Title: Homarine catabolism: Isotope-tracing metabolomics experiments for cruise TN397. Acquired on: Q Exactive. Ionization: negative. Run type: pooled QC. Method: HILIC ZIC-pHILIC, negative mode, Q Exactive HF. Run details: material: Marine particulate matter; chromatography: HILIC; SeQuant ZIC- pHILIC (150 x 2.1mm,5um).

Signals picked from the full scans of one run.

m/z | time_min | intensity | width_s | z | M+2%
202.0731 | 4.87 | 1.8e5 | 8 | - | -
174.0779 | 4.87 | 1.6e5 | 30 | - | -
216.0889 | 4.87 | 1.4e5 | 14 | - | -
160.0509 | 4.87 | 1.3e5 | 30 | - | -
117.0196 | 4.87 | 1.2e5 | 17 | - | -
204.0887 | 4.87 | 1.1e5 | 23 | - | -
188.0573 | 4.87 | 9.0e4 | 11 | - | -
228.0889 | 4.87 | 7.7e4 | 32 | - | -
201.0890 | 4.87 | 7.0e4 | 17 | - | -
176.0572 | 4.87 | 6.6e4 | 33 | - | -
229.0843 | 4.87 | 6.2e4 | 5 | - | -
132.0193 | 4.87 | 6.1e4 | 13 | - | -
126.0299 | 4.87 | 5.8e4 | 20 | - | -
189.0889 | 4.87 | 5.7e4 | 25 | - | -
199.1701 | 4.87 | 5.6e4 | 13 | - | -
116.0342 | 4.87 | 5.3e4 | 8 | - | -
119.0478 | 4.87 | 5.1e4 | 12 | - | -
90.0086 | 4.88 | 4.9e5 | 64 | - | -
164.0710 | 4.88 | 4.3e5 | 21 | - | -
96.0556 | 4.88 | 3.8e5 | 36 | - | -
116.0244 | 4.88 | 2.9e5 | 98 | - | -
135.0554 | 4.88 | 1.9e5 | 19 | - | -
165.0775 | 4.88 | 1.7e5 | 49 | - | -
148.0620 | 4.88 | 1.6e5 | 20 | - | -
200.0938 | 4.88 | 1.6e5 | 15 | - | -
173.0462 | 4.88 | 1.4e5 | 28 | - | -
158.0465 | 4.88 | 1.3e5 | 16 | - | -
158.0716 | 4.88 | 1.1e5 | 16 | - | -
225.0892 | 4.88 | 1.1e5 | 16 | - | -
201.0779 | 4.88 | 1.0e5 | 7 | - | -
142.0402 | 4.88 | 1.0e5 | 16 | - | -
119.0353 | 4.88 | 8.8e4 | 33 | - | -
126.0663 | 4.88 | 6.6e4 | 15 | - | -
147.0555 | 4.88 | 6.0e4 | 19 | - | -
242.1045 | 4.88 | 5.2e4 | 6 | - | -
137.0540 | 4.88 | 5.1e4 | 18 | - | -
172.0702 | 4.88 | 4.6e4 | 4 | - | -
336.3277 | 4.90 | 8.6e4 | 69 | - | -
203.0934 | 4.90 | 8.6e4 | 67 | - | -
61.0365 | 4.90 | 5.7e4 | 5 | - | -
123.0302 | 4.90 | 5.6e4 | 10 | - | -
149.0712 | 4.90 | 5.5e4 | 5 | - | -
141.0660 | 4.90 | 4.9e4 | 5 | - | -
187.0732 | 4.91 | 7.7e4 | 16 | - | -
249.0457 | 4.91 | 4.6e4 | 14 | - | -
179.0933 | 4.91 | 4.2e4 | 8 | - | -
61.0044 | 4.93 | 1.7e5 | 22 | - | -
252.1006 | 4.93 | 7.1e4 | 6 | - | -
131.0605 | 4.93 | 5.0e4 | 13 | - | -
224.0940 | 4.93 | 4.8e4 | 12 | - | -
227.1054 | 4.95 | 9.2e4 | 5 | - | -
115.0502 | 4.95 | 6.5e4 | 34 | - | -
132.0387 | 4.95 | 5.6e4 | 31 | - | -
103.0290 | 4.95 | 4.5e4 | 4 | - | -
80.0106 | 4.95 | 4.2e4 | 8 | - | -
114.9352 | 4.96 | 1.1e5 | 34 | - | -
213.0734 | 4.98 | 7.0e4 | 11 | - | -
122.0544 | 4.98 | 6.0e4 | 5 | - | -
152.0822 | 4.98 | 5.4e4 | 12 | - | -
61.0359 | 4.99 | 9.9e4 | 13 | - | -
61.0099 | 4.99 | 5.5e4 | 12 | - | -
222.9698 | 5.01 | 5.4e4 | 15 | - | -
266.0897 | 5.02 | 9.7e4 | 21 | - | -
249.1783 | 5.02 | 5.5e4 | 4 | - | -
229.0844 | 5.04 | 5.0e4 | 5 | - | -
124.0588 | 5.04 | 4.4e4 | 15 | - | -
122.0349 | 5.05 | 5.1e5 | 21 | - | -
146.0715 | 5.05 | 3.2e5 | 31 | - | -
119.0604 | 5.05 | 2.3e5 | 34 | - | -
151.0617 | 5.05 | 1.3e5 | 15 | - | -
134.0589 | 5.05 | 1.1e5 | 6 | - | -
149.0824 | 5.05 | 1.1e5 | 7 | - | -
176.0824 | 5.05 | 1.0e5 | 19 | - | -
134.0544 | 5.05 | 6.1e4 | 9 | - | -
178.0728 | 5.05 | 5.9e4 | 8 | - | -
110.0713 | 5.05 | 5.9e4 | 8 | - | -
239.1128 | 5.05 | 5.4e4 | 136 | - | -
119.0434 | 5.05 | 4.8e4 | 9 | - | -
211.0735 | 5.07 | 7.2e4 | 8 | - | -
76.0028 | 5.08 | 1.8e5 | 7 | - | -
129.0548 | 5.08 | 5.3e4 | 26 | - | -
61.0045 | 5.10 | 1.5e5 | 18 | - | -
87.0188 | 5.10 | 8.9e4 | 5 | - | -
235.1213 | 5.10 | 8.7e4 | 45 | - | -
83.0354 | 5.10 | 5.9e4 | 12 | - | -
283.2645 | 5.11 | 5.3e5 | 412 | - | -
61.0269 | 5.11 | 1.2e5 | 23 | - | -
227.2017 | 5.11 | 5.6e4 | 22 | - | -
154.0613 | 5.11 | 4.9e4 | 10 | - | -
175.0981 | 5.11 | 4.8e4 | 9 | - | -
473.2828 | 5.11 | 4.3e4 | 7 | - | -
95.9790 | 5.13 | 5.2e5 | 89 | - | -
109.9409 | 5.13 | 6.6e4 | 26 | - | -
116.9334 | 5.13 | 6.4e4 | 32 | - | -
135.0436 | 5.13 | 4.2e4 | 6 | - | -
93.0195 | 5.14 | 7.4e4 | 18 | - | -
115.0139 | 5.14 | 5.5e4 | 21 | - | -
199.1699 | 5.14 | 4.8e4 | 7 | - | -
61.0172 | 5.16 | 5.2e5 | 7 | - | -
79.9562 | 5.16 | 1.3e5 | 41 | - | -
99.0553 | 5.16 | 6.4e4 | 37 | - | -
95.9830 | 5.16 | 5.7e4 | 5 | - | -
97.0032 | 5.16 | 4.7e4 | 18 | - | -
210.0592 | 5.17 | 1.3e5 | 28 | - | -
61.0267 | 5.17 | 9.6e4 | 17 | - | -
150.0300 | 5.17 | 6.9e4 | 79 | - | -
193.0727 | 5.17 | 5.9e4 | 42 | - | -
249.0981 | 5.17 | 5.6e4 | 11 | - | -
311.1692 | 5.19 | 6.7e4 | 11 | - | -
100.0029 | 5.19 | 6.4e4 | 79 | - | -
110.0237 | 5.20 | 8.2e4 | 20 | - | -
131.0434 | 5.20 | 6.1e4 | 51 | - | -
151.0505 | 5.20 | 6.0e4 | 14 | - | -
248.7659 | 5.20 | 5.9e4 | 7 | - | -
249.1783 | 5.20 | 5.6e4 | 4 | - | -
93.0002 | 5.22 | 4.1e5 | 5 | - | -
146.0351 | 5.22 | 1.6e5 | 7 | - | -
82.9598 | 5.22 | 6.1e4 | 47 | - | -
107.0603 | 5.22 | 6.0e4 | 6 | - | -
110.0713 | 5.22 | 5.5e4 | 14 | - | -
200.0573 | 5.22 | 4.6e4 | 11 | - | -
114.0550 | 5.22 | 4.4e4 | 6 | - | -
135.0496 | 5.25 | 1.1e5 | 32 | - | -
235.9537 | 5.25 | 6.4e4 | 13 | - | -
157.0114 | 5.25 | 6.0e4 | 15 | - | -
88.0393 | 5.25 | 5.5e4 | 7 | - | -
112.0141 | 5.26 | 7.0e4 | 63 | - | -
141.0006 | 5.26 | 6.7e4 | 65 | - | -
238.1278 | 5.26 | 6.3e4 | 37 | - | -
61.0092 | 5.26 | 6.0e4 | 22 | - | -
103.0390 | 5.26 | 5.2e4 | 23 | - | -
132.0194 | 5.26 | 5.2e4 | 12 | - | -
117.0910 | 5.26 | 4.7e4 | 6 | - | -
197.0424 | 5.28 | 5.5e4 | 4 | - | -
63.9914 | 5.28 | 5.3e4 | 6 | - | -
136.0588 | 5.30 | 8.2e4 | 17 | - | -
112.0394 | 5.30 | 7.7e4 | 61 | - | -
176.0824 | 5.30 | 7.1e4 | 18 | - | -
191.0571 | 5.30 | 5.6e4 | 6 | - | -
61.0358 | 5.31 | 1.1e5 | 30 | - | -
137.9396 | 5.34 | 3.6e5 | 156 | - | -
230.1047 | 5.34 | 5.4e4 | 15 | - | -
61.0366 | 5.36 | 8.9e4 | 16 | - | -
207.0659 | 5.36 | 7.6e4 | 24 | - | -
96.0192 | 5.36 | 6.3e4 | 36 | - | -
170.0465 | 5.36 | 6.3e4 | 14 | - | -
159.0304 | 5.36 | 6.2e4 | 8 | - | -
103.0290 | 5.36 | 4.5e4 | 6 | - | -
213.0736 | 5.37 | 8.4e4 | 4 | - | -
239.1400 | 5.37 | 7.8e4 | 53 | - | -
224.0941 | 5.37 | 4.3e4 | 16 | - | -
138.0663 | 5.39 | 2.5e5 | 9 | - | -
256.2365 | 5.39 | 1.7e5 | 227 | - | -
74.9896 | 5.39 | 7.4e4 | 15 | - | -
222.9698 | 5.39 | 5.1e4 | 11 | - | -
135.0383 | 5.40 | 4.2e4 | 10 | - | -
211.9121 | 5.42 | 4.2e4 | 4 | - | -
61.9695 | 5.43 | 5.1e4 | 12 | - | -
114.0549 | 5.43 | 4.3e4 | 6 | - | -
82.9598 | 5.45 | 6.3e4 | 21 | - | -
221.1546 | 5.46 | 6.2e4 | 33 | - | -
249.1781 | 5.46 | 5.3e4 | 21 | - | -
80.0106 | 5.46 | 5.2e4 | 10 | - | -
61.0040 | 5.48 | 1.1e5 | 15 | - | -
61.0269 | 5.48 | 9.7e4 | 28 | - | -
135.9700 | 5.48 | 9.6e4 | 29 | - | -
199.0734 | 5.48 | 8.7e4 | 24 | - | -
66.0166 | 5.48 | 6.3e4 | 8 | - | -
116.9334 | 5.48 | 5.6e4 | 38 | - | -
97.0032 | 5.48 | 4.8e4 | 14 | - | -
249.0983 | 5.48 | 4.4e4 | 14 | - | -
61.0254 | 5.49 | 4.7e4 | 13 | - | -
171.1384 | 5.51 | 7.0e4 | 27 | - | -
101.0345 | 5.51 | 6.8e4 | 14 | - | -
61.9981 | 5.52 | 1.5e5 | 81 | - | -
114.9352 | 5.55 | 1.1e5 | 42 | - | -
235.9535 | 5.55 | 7.5e4 | 7 | - | -
248.7661 | 5.57 | 6.4e4 | 21 | - | -
268.9463 | 5.57 | 6.1e4 | 32 | - | -
189.0888 | 5.57 | 5.0e4 | 15 | - | -
94.9307 | 5.57 | 5.0e4 | 9 | - | -
106.0970 | 5.57 | 4.9e4 | 7 | - | -
136.9475 | 5.57 | 4.8e4 | 12 | - | -
222.9699 | 5.58 | 5.7e4 | 26 | - | -
230.1046 | 5.60 | 6.5e4 | 9 | - | -
473.2830 | 5.60 | 5.1e4 | 10 | - | -
151.0617 | 5.64 | 1.1e5 | 15 | - | -
132.0387 | 5.64 | 4.8e4 | 9 | - | -
176.0459 | 5.64 | 4.8e4 | 6 | - | -
132.0194 | 5.66 | 5.2e4 | 15 | - | -
158.0351 | 5.69 | 4.7e4 | 13 | - | -
129.0547 | 5.69 | 4.2e4 | 25 | - | -
96.9764 | 5.71 | 3.6e5 | 59 | - | -
140.9854 | 5.71 | 9.4e4 | 35 | - | -
176.0572 | 5.71 | 7.0e4 | 96 | - | -
131.0435 | 5.71 | 4.5e4 | 17 | - | -
122.0349 | 5.72 | 5.3e5 | 54 | - | -
119.0241 | 5.72 | 1.6e5 | 15 | - | -
113.0345 | 5.72 | 1.6e5 | 34 | - | -
133.0398 | 5.72 | 1.5e5 | 10 | - | -
151.0504 | 5.72 | 9.6e4 | 6 | - | -
203.0933 | 5.72 | 9.5e4 | 13 | - | -
96.0080 | 5.72 | 9.0e4 | 35 | - | -
110.0713 | 5.72 | 7.9e4 | 7 | - | -
119.0352 | 5.72 | 7.6e4 | 24 | - | -
193.0727 | 5.72 | 7.3e4 | 23 | - | -
179.0568 | 5.72 | 7.3e4 | 6 | - | -
205.0728 | 5.72 | 6.2e4 | 8 | - | -
126.0299 | 5.72 | 6.1e4 | 15 | - | -
178.0616 | 5.72 | 5.7e4 | 20 | - | -
123.0302 | 5.72 | 5.1e4 | 14 | - | -
165.0411 | 5.72 | 4.8e4 | 8 | - | -
108.0192 | 5.74 | 3.7e5 | 13 | - | -
125.0346 | 5.74 | 2.2e5 | 9 | - | -
98.0348 | 5.74 | 1.9e5 | 7 | - | -
112.0506 | 5.74 | 1.9e5 | 5 | - | -
94.0287 | 5.74 | 1.8e5 | 18 | - | -
94.0400 | 5.74 | 1.7e5 | 9 | - | -
95.0603 | 5.74 | 1.5e5 | 10 | - | -
152.0457 | 5.74 | 1.3e5 | 7 | - | -
140.0456 | 5.74 | 1.3e5 | 10 | - | -
120.0192 | 5.74 | 1.2e5 | 15 | - | -
139.0504 | 5.74 | 1.1e5 | 25 | - | -
187.0731 | 5.74 | 9.9e4 | 6 | - | -
164.0459 | 5.74 | 9.7e4 | 18 | - | -
125.0710 | 5.74 | 9.5e4 | 59 | - | -
150.0300 | 5.74 | 8.7e4 | 9 | - | -
201.0890 | 5.74 | 8.0e4 | 43 | - | -
139.0616 | 5.74 | 7.9e4 | 8 | - | -
112.0394 | 5.74 | 7.7e4 | 6 | - | -
191.0570 | 5.74 | 7.4e4 | 6 | - | -
115.0502 | 5.74 | 7.4e4 | 64 | - | -
68.0242 | 5.74 | 7.1e4 | 15 | - | -
99.0553 | 5.74 | 6.1e4 | 28 | - | -
211.0735 | 5.74 | 5.7e4 | 30 | - | -
126.0662 | 5.74 | 5.7e4 | 17 | - | -
61.0430 | 5.74 | 5.6e4 | 15 | - | -
176.0935 | 5.74 | 5.1e4 | 26 | - | -
207.0882 | 5.74 | 5.0e4 | 10 | - | -
179.0932 | 5.74 | 4.8e4 | 16 | - | -
116.0343 | 5.74 | 4.3e4 | 15 | - | -
213.0891 | 5.77 | 1.3e5 | 22 | - | -
61.0036 | 5.77 | 9.9e4 | 15 | - | -
159.0304 | 5.77 | 5.0e4 | 16 | - | -
227.2017 | 5.77 | 4.8e4 | 11 | - | -
61.0098 | 5.77 | 4.6e4 | 15 | - | -
172.9573 | 5.80 | 2.9e5 | 87 | - | -
77.9684 | 5.80 | 8.0e4 | 71 | - | -
119.0478 | 5.83 | 4.9e4 | 17 | - | -
138.0664 | 5.84 | 3.4e5 | 26 | - | -
93.0083 | 5.84 | 3.2e5 | 85 | - | -
134.0714 | 5.84 | 3.0e5 | 69 | - | -
149.0460 | 5.84 | 2.9e5 | 30 | - | -
144.0558 | 5.84 | 2.7e5 | 42 | - | -
173.0826 | 5.84 | 2.6e5 | 35 | - | -
84.0192 | 5.84 | 1.8e5 | 5 | - | -
134.0462 | 5.84 | 1.5e5 | 24 | - | -
79.0290 | 5.84 | 1.2e5 | 5 | - | -
164.0823 | 5.84 | 9.8e4 | 35 | - | -
61.0359 | 5.84 | 8.9e4 | 20 | - | -
121.0590 | 5.84 | 8.1e4 | 24 | - | -
61.0366 | 5.84 | 7.5e4 | 12 | - | -
137.0711 | 5.84 | 7.1e4 | 50 | - | -
170.0466 | 5.84 | 5.2e4 | 4 | - | -
112.0141 | 5.84 | 5.0e4 | 7 | - | -
187.0982 | 5.84 | 4.8e4 | 5 | - | -
86.0236 | 5.86 | 4.6e5 | 85 | - | -
162.0666 | 5.86 | 2.8e5 | 5 | - | -
172.0622 | 5.86 | 2.5e5 | 5 | - | -
123.0666 | 5.86 | 2.0e5 | 37 | - | -
135.0554 | 5.86 | 1.8e5 | 5 | - | -
191.0933 | 5.86 | 1.1e5 | 37 | - | -
138.0300 | 5.86 | 9.8e4 | 5 | - | -
146.0463 | 5.86 | 8.7e4 | 20 | - | -
169.0513 | 5.86 | 7.7e4 | 10 | - | -
154.0614 | 5.86 | 7.7e4 | 22 | - | -
311.1691 | 5.86 | 5.4e4 | 5 | - | -
215.0931 | 5.86 | 4.9e4 | 15 | - | -
149.0541 | 5.86 | 4.8e4 | 18 | - | -
93.0193 | 5.86 | 4.3e4 | 14 | - | -
61.0041 | 5.87 | 1.4e5 | 11 | - | -
239.1400 | 5.87 | 7.9e4 | 66 | - | -
238.1277 | 5.87 | 7.3e4 | 68 | - | -
237.0894 | 5.87 | 6.4e4 | 16 | - | -
97.0032 | 5.87 | 5.1e4 | 13 | - | -
187.0813 | 5.87 | 5.0e4 | 7 | - | -
154.9466 | 5.89 | 9.1e4 | 51 | - | -
78.9657 | 5.90 | 6.7e4 | 59 | - | -
61.0099 | 5.90 | 5.2e4 | 8 | - | -
61.0263 | 5.92 | 9.0e4 | 12 | - | -
109.9410 | 5.92 | 8.7e4 | 15 | - | -
99.0553 | 5.92 | 6.0e4 | 33 | - | -
116.0342 | 5.92 | 5.4e4 | 14 | - | -
157.0116 | 5.93 | 4.3e4 | 8 | - | -
129.0296 | 5.95 | 4.5e4 | 11 | - | -
188.0934 | 5.96 | 1.1e5 | 36 | - | -
141.0660 | 5.96 | 5.3e4 | 5 | - | -
179.0934 | 5.96 | 5.1e4 | 7 | - | -
200.0574 | 5.96 | 5.1e4 | 16 | - | -
126.0662 | 5.96 | 4.4e4 | 9 | - | -
101.0233 | 5.98 | 1.0e5 | 144 | - | -
94.0035 | 5.98 | 9.8e4 | 64 | - | -
117.0196 | 5.98 | 9.8e4 | 16 | - | -
108.0323 | 5.98 | 5.4e4 | 17 | - | -
134.0544 | 5.98 | 5.0e4 | 37 | - | -
166.0616 | 5.99 | 8.2e4 | 8 | - | -
115.0057 | 5.99 | 6.2e4 | 55 | - | -
223.0736 | 5.99 | 4.6e4 | 12 | - | -
117.0448 | 6.01 | 8.4e4 | 23 | - | -
229.0843 | 6.01 | 6.5e4 | 15 | - | -
171.1383 | 6.01 | 6.2e4 | 56 | - | -
180.0774 | 6.01 | 5.6e4 | 11 | - | -
119.0478 | 6.01 | 5.3e4 | 6 | - | -
129.0548 | 6.01 | 4.9e4 | 24 | - | -
119.0435 | 6.01 | 4.2e4 | 20 | - | -
177.0776 | 6.02 | 2.7e5 | 59 | - | -
161.0826 | 6.02 | 2.1e5 | 43 | - | -
198.0782 | 6.02 | 2.0e5 | 24 | - | -
152.0379 | 6.02 | 7.5e4 | 23 | - | -
68.0242 | 6.02 | 6.2e4 | 15 | - | -
252.1009 | 6.02 | 5.6e4 | 10 | - | -
164.0571 | 6.02 | 5.1e4 | 17 | - | -
85.0032 | 6.02 | 4.9e4 | 11 | - | -
82.0481 | 6.02 | 4.7e4 | 8 | - | -
154.0866 | 6.04 | 1.1e5 | 157 | - | -
293.1763 | 6.04 | 9.4e4 | 72 | - | -
132.0194 | 6.04 | 6.0e4 | 16 | - | -
84.0443 | 6.05 | 8.5e4 | 50 | - | -
115.0139 | 6.05 | 5.0e4 | 14 | - | -
97.0396 | 6.07 | 3.6e5 | 38 | - | -
109.0508 | 6.07 | 1.1e5 | 30 | - | -
96.0444 | 6.07 | 6.6e4 | 17 | - | -
107.0603 | 6.07 | 5.7e4 | 18 | - | -
199.0619 | 6.07 | 4.3e4 | 10 | - | -
152.0821 | 6.07 | 4.3e4 | 16 | - | -
133.0398 | 6.08 | 1.6e5 | 23 | - | -
61.0046 | 6.08 | 1.4e5 | 11 | - | -
61.0360 | 6.08 | 1.0e5 | 7 | - | -
214.0800 | 6.08 | 7.7e4 | 18 | - | -
172.0703 | 6.08 | 5.1e4 | 16 | - | -
159.0304 | 6.11 | 4.9e4 | 19 | - | -
205.0730 | 6.11 | 4.3e4 | 8 | - | -
175.0619 | 6.13 | 3.4e5 | 30 | - | -
161.0459 | 6.13 | 1.6e5 | 29 | - | -
61.0045 | 6.13 | 1.3e5 | 5 | - | -
157.0115 | 6.13 | 5.7e4 | 15 | - | -
215.0934 | 6.13 | 4.8e4 | 12 | - | -
91.0389 | 6.14 | 3.8e5 | 13 | - | -
117.0197 | 6.14 | 1.1e5 | 9 | - | -
160.0701 | 6.14 | 4.4e4 | 24 | - | -
160.0509 | 6.16 | 1.7e5 | 55 | - | -
108.0386 | 6.16 | 1.4e5 | 25 | - | -
115.0291 | 6.16 | 1.3e5 | 18 | - | -
61.0271 | 6.16 | 9.1e4 | 12 | - | -
200.0573 | 6.16 | 6.3e4 | 17 | - | -
189.0888 | 6.16 | 6.0e4 | 52 | - | -
218.1047 | 6.16 | 5.5e4 | 7 | - | -
179.0933 | 6.16 | 5.1e4 | 8 | - | -
122.0238 | 6.17 | 7.6e4 | 17 | - | -
61.0366 | 6.19 | 9.8e4 | 13 | - | -
61.0094 | 6.19 | 5.6e4 | 15 | - | -
93.0196 | 6.20 | 5.2e4 | 29 | - | -
61.0174 | 6.23 | 4.8e5 | 15 | - | -
167.0569 | 6.23 | 1.7e5 | 410 | - | -
152.0015 | 6.25 | 1.2e5 | 56 | - | -
119.0346 | 6.25 | 7.5e4 | 15 | - | -
123.0302 | 6.25 | 5.8e4 | 7 | - | -
248.7664 | 6.25 | 5.7e4 | 22 | - | -
105.9824 | 6.25 | 4.6e4 | 13 | - | -
116.0244 | 6.28 | 2.8e5 | 36 | - | -
119.0604 | 6.28 | 1.9e5 | 21 | - | -
187.0620 | 6.28 | 1.8e5 | 16 | - | -
113.0346 | 6.28 | 1.6e5 | 26 | - | -
227.1048 | 6.28 | 9.8e4 | 25 | - | -
201.0890 | 6.28 | 7.2e4 | 8 | - | -
132.0387 | 6.28 | 6.9e4 | 35 | - | -
124.0588 | 6.28 | 5.6e4 | 15 | - | -
215.1047 | 6.28 | 5.5e4 | 13 | - | -
158.0352 | 6.28 | 5.3e4 | 35 | - | -
131.0604 | 6.28 | 5.1e4 | 24 | - | -
170.0466 | 6.28 | 4.9e4 | 21 | - | -
136.0395 | 6.29 | 2.5e5 | 23 | - | -
137.0458 | 6.29 | 8.1e4 | 9 | - | -
95.0682 | 6.29 | 7.0e4 | 22 | - | -
176.0935 | 6.29 | 4.9e4 | 10 | - | -
108.0446 | 6.29 | 4.5e4 | 12 | - | -
222.9699 | 6.31 | 4.2e4 | 23 | - | -
172.0067 | 6.32 | 2.4e5 | 17 | - | -
180.0774 | 6.32 | 4.4e4 | 8 | - | -
165.0409 | 6.34 | 4.3e4 | 7 | - | -
122.0714 | 6.36 | 1.1e5 | 53 | - | -
174.0666 | 6.36 | 9.8e4 | 11 | - | -
117.0197 | 6.36 | 9.6e4 | 12 | - | -
120.0193 | 6.36 | 9.5e4 | 12 | - | -
129.0296 | 6.36 | 6.7e4 | 17 | - | -
151.0505 | 6.36 | 5.9e4 | 4 | - | -
112.0141 | 6.36 | 5.6e4 | 25 | - | -
61.0094 | 6.36 | 5.2e4 | 15 | - | -
119.0478 | 6.36 | 5.2e4 | 9 | - | -
115.0754 | 6.37 | 2.3e5 | 88 | - | -
